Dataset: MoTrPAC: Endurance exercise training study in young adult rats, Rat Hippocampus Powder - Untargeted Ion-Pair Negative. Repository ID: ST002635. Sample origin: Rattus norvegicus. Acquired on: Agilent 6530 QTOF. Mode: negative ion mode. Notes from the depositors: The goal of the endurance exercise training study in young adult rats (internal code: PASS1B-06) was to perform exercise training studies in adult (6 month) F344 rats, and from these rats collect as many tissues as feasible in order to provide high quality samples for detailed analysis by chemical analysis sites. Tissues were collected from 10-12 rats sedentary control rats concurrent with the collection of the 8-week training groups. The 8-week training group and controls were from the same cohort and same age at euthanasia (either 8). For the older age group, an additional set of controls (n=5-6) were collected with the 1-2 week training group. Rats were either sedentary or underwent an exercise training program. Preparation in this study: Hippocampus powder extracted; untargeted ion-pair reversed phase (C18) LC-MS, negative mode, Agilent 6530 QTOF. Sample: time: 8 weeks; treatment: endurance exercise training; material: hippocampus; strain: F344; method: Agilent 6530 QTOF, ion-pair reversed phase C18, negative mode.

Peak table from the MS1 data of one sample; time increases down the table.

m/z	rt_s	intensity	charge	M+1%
493.331	876	1.2e3	-	-
495.323	876	1.1e3	-	-
948.014	876	1.1e3	-	-
132.922	876	1.0e3	-	-
543.357	876	9.9e2	-	-
554.290	876	9.8e2	-	-
1045.007	876	9.4e2	-	-
990.978	877	4.1e3	1	35
1075.962	877	3.6e3	-	-
227.200	877	2.7e3	-	-
279.159	877	2.2e3	-	-
505.338	877	1.7e3	-	-
327.191	877	1.5e3	-	-
1090.029	877	1.4e3	-	-
930.005	877	1.4e3	-	-
822.034	877	1.3e3	-	-
401.895	877	1.2e3	-	-
1143.021	877	1.2e3	-	-
557.172	877	1.1e3	-	-
483.299	877	1.1e3	-	-
602.328	877	1.1e3	-	-
728.584	877	1.0e3	-	-
963.999	877	1.0e3	-	-
573.366	877	8.9e2	-	-
730.292	878	3.8e3	-	-
397.144	878	3.7e3	-	-
900.244	878	3.2e3	-	-
985.220	878	2.9e3	-	-
624.339	878	2.8e3	-	-
482.121	878	2.2e3	-	-
816.272	878	2.0e3	1	45
824.550	878	2.0e3	-	-
518.261	878	2.0e3	-	-
900.042	878	2.0e3	-	-
497.301	878	1.7e3	-	-
478.141	878	1.7e3	-	-
394.170	878	1.6e3	-	-
1155.172	878	1.6e3	-	-
767.439	878	1.4e3	-	-
632.274	878	1.3e3	-	-
